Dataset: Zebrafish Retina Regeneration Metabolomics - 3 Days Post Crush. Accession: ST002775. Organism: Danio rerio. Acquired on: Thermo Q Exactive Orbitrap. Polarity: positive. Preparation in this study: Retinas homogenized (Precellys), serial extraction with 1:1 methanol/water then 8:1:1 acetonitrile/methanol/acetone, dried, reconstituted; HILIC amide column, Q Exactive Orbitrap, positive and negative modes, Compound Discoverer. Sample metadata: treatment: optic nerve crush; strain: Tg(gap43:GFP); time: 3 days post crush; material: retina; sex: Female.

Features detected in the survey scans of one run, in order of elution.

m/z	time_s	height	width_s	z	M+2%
198.112	84	1.4e5	25	-	-
146.071	84	1.4e5	9	-	-
109.065	85	1.5e5	30	-	-
287.142	86	3.0e6	13	-	-
166.086	86	2.4e6	7	-	-
124.087	86	1.8e6	21	-	-
214.117	86	4.1e5	21	-	-
113.035	86	3.1e5	17	-	-
230.248	86	2.2e5	12	-	-
134.079	86	1.9e5	35	-	-
322.295	86	1.6e5	24	-	-
250.107	86	1.5e5	19	-	-
182.081	86	1.4e5	45	-	-
110.071	88	2.0e5	5	-	-
345.231	88	1.7e5	21	-	-
169.076	89	6.0e5	16	-	-
149.117	89	3.6e5	7	-	-
153.091	89	2.1e5	35	-	-
283.115	89	2.0e5	25	-	-
213.033	89	1.8e5	12	-	-
152.071	89	1.4e5	75	-	-
127.050	90	2.3e5	28	-	-
116.032	91	1.8e6	17	-	-
295.094	91	1.0e6	35	-	-
79.041	91	2.6e5	7	-	-
118.069	91	2.1e5	47	-	-
253.107	91	1.9e5	17	-	-
241.107	91	1.6e5	6	-	-
207.101	91	1.5e5	31	-	-
282.119	91	1.4e5	18	-	-
348.201	91	1.4e5	93	-	-
168.102	92	9.4e5	63	1	-
79.015	92	3.7e5	29	-	-
174.055	92	1.9e5	23	-	-
225.073	92	1.6e5	25	-	-
317.075	92	1.5e5	19	-	-
242.117	93	3.6e5	24	-	-
111.044	93	1.8e5	43	-	-
266.125	94	3.5e5	23	-	-
293.099	94	2.0e5	19	-	-
298.096	94	1.9e5	16	-	-
174.112	94	1.7e5	14	-	-
337.125	94	1.4e5	25	-	-
250.093	95	8.1e5	13	1	-
406.187	95	2.8e5	28	-	-
296.097	95	1.9e5	32	-	-
128.071	95	1.6e5	21	-	-
190.071	96	2.2e6	16	1	-
81.026	96	6.7e5	7	-	-
223.117	96	1.6e5	36	-	-
236.099	96	1.5e5	14	-	-
126.066	97	8.3e5	30	-	-
155.034	97	4.7e5	14	-	-
212.053	97	4.6e5	14	-	-
388.254	97	3.9e5	15	1	-
245.099	97	2.5e5	22	-	-
153.066	97	2.5e5	20	-	-
375.129	97	2.1e5	19	-	-
204.123	97	1.8e5	32	-	-
86.061	97	1.7e5	15	-	-
188.074	97	1.7e5	36	-	-
124.103	97	1.6e5	45	-	-
172.060	97	1.5e5	14	-	-
272.185	98	2.3e6	28	1	-
79.029	98	4.4e5	9	-	-
222.062	98	2.9e5	19	-	-
168.111	98	2.7e5	18	-	-
79.018	98	2.6e5	12	-	-
281.099	98	2.2e5	25	-	-
358.164	98	1.9e5	22	-	-
351.141	98	1.9e5	18	-	-
135.080	98	1.8e5	55	-	-
294.083	98	1.6e5	27	-	-
180.102	99	1.8e6	19	1	-
252.109	99	1.2e6	41	-	-
120.081	99	5.7e5	18	-	-
172.106	99	3.8e5	18	-	-
193.072	100	1.4e6	38	-	-
79.029	100	4.2e5	17	-	-
126.101	100	2.7e5	18	-	-
214.117	101	9.2e5	17	-	-
81.026	101	5.7e5	14	-	-
257.099	101	2.3e5	19	-	-
244.227	101	2.0e5	35	-	-
155.081	101	1.4e5	24	-	-
180.088	102	1.8e6	29	-	-
432.280	102	2.3e5	24	-	-
188.164	102	1.8e5	22	-	-
223.053	103	1.9e5	25	-	-
208.133	104	3.6e5	18	-	-
180.063	104	3.1e5	22	-	-
112.076	104	1.9e5	27	-	-
237.073	104	1.9e5	20	-	-
253.112	104	1.7e5	16	-	-
246.079	104	1.5e5	21	-	-
159.084	105	9.0e5	20	1	-
139.054	105	7.4e5	19	-	-
140.071	106	3.3e5	30	-	-
181.091	106	1.6e5	23	-	-
228.102	108	2.0e6	23	1	-
188.057	108	2.4e5	21	-	-
194.075	110	1.7e5	28	-	-
185.082	111	1.4e6	15	1	-
111.056	111	1.9e5	32	-	-
198.160	111	1.6e5	27	-	-
215.070	112	3.1e6	4	-	-
195.051	112	2.0e5	16	-	-
476.306	112	1.6e5	16	-	-
130.086	112	1.4e5	82	-	-
138.122	114	2.0e5	48	-	-
139.123	114	1.5e5	30	-	-
303.145	115	6.0e5	29	-	-
180.065	115	3.7e5	39	-	-
170.081	115	1.4e5	47	-	-
239.089	116	2.2e5	54	-	-
319.043	116	2.1e5	15	-	-
145.124	116	1.7e5	12	-	-
193.097	117	2.3e6	7	1	-
214.073	117	1.3e6	12	1	33
209.118	117	9.7e5	13	-	-
315.103	117	5.5e5	10	-	-
186.149	117	4.4e5	22	-	-
101.041	117	3.9e5	13	-	-
79.024	117	3.0e5	18	-	-
287.141	117	3.0e5	16	-	-
314.106	117	2.6e5	10	-	-
212.103	117	2.5e5	16	-	-
124.097	117	1.5e5	45	-	-
79.030	117	1.4e5	17	-	-
79.023	118	9.7e5	12	-	-
310.147	118	9.4e5	13	1	-
292.124	118	2.5e5	12	-	-
237.051	118	2.2e5	12	-	-
127.056	118	2.0e5	12	-	-
149.081	118	2.0e5	22	-	-
231.044	118	1.9e5	12	-	-
233.080	118	1.9e5	12	-	-
348.210	119	2.6e6	31	1	5
176.093	119	2.1e5	14	-	-
338.179	119	1.6e5	14	-	-
245.186	119	1.6e5	23	-	-
238.146	119	1.4e5	12	-	-
192.091	120	9.7e5	13	-	-
157.067	120	5.4e5	12	-	-
309.151	120	4.8e5	10	-	-
293.121	120	4.4e5	13	-	-
175.077	120	3.9e5	10	-	-
194.091	120	2.8e5	12	-	-
79.029	120	1.6e5	9	-	-
313.091	120	1.4e5	13	-	-
174.149	121	1.4e6	20	1	-
79.024	121	4.5e5	19	-	-
314.088	121	2.9e5	13	-	-
324.109	121	1.9e5	19	-	-
79.003	121	1.7e5	13	-	-
222.098	122	2.1e5	46	-	-
253.093	123	2.9e5	28	-	-
162.058	123	2.6e5	15	-	-
123.094	123	1.7e5	49	-	-
148.043	123	1.5e5	25	-	-
289.157	124	6.0e5	5	-	-
146.081	124	3.3e5	30	-	-
122.099	124	2.9e5	15	-	-
236.111	124	2.4e5	17	-	-
189.039	124	1.7e5	43	-	-
247.042	125	4.9e5	45	-	-
192.069	125	3.8e5	29	-	-
126.055	125	2.0e5	37	-	-
145.124	125	1.7e5	8	-	-
288.148	126	9.7e5	38	1	-
287.142	126	5.0e5	24	-	-
126.895	126	3.9e5	22	-	-
287.157	126	3.3e5	14	-	-
123.079	126	2.7e5	17	-	-
357.214	126	1.7e5	24	-	-
360.238	127	3.4e5	50	-	-
136.064	127	2.7e5	8	-	-
204.196	127	1.9e5	27	-	-
152.107	128	4.4e5	14	-	-
124.897	128	3.9e5	26	-	-
144.065	128	3.9e5	35	-	-
150.058	129	1.8e5	27	-	-
287.161	129	1.7e5	19	-	-
287.158	130	4.4e5	39	-	-
187.116	130	1.5e5	38	-	-
287.143	131	2.3e5	21	-	-
242.087	131	1.4e5	44	-	-
191.129	133	7.0e5	37	-	-
149.117	133	6.0e5	34	-	-
186.103	133	4.3e5	24	-	-
101.079	133	1.7e5	68	-	-
163.039	133	1.5e5	127	-	-
282.191	133	1.4e5	25	-	-
142.061	133	1.4e5	35	-	-
147.092	134	2.7e6	106	-	-
154.097	134	1.7e6	16	1	-
367.165	134	8.8e5	40	-	-
172.133	134	4.6e5	18	-	-
338.341	134	3.8e5	70	-	-
397.125	134	3.7e5	20	-	-
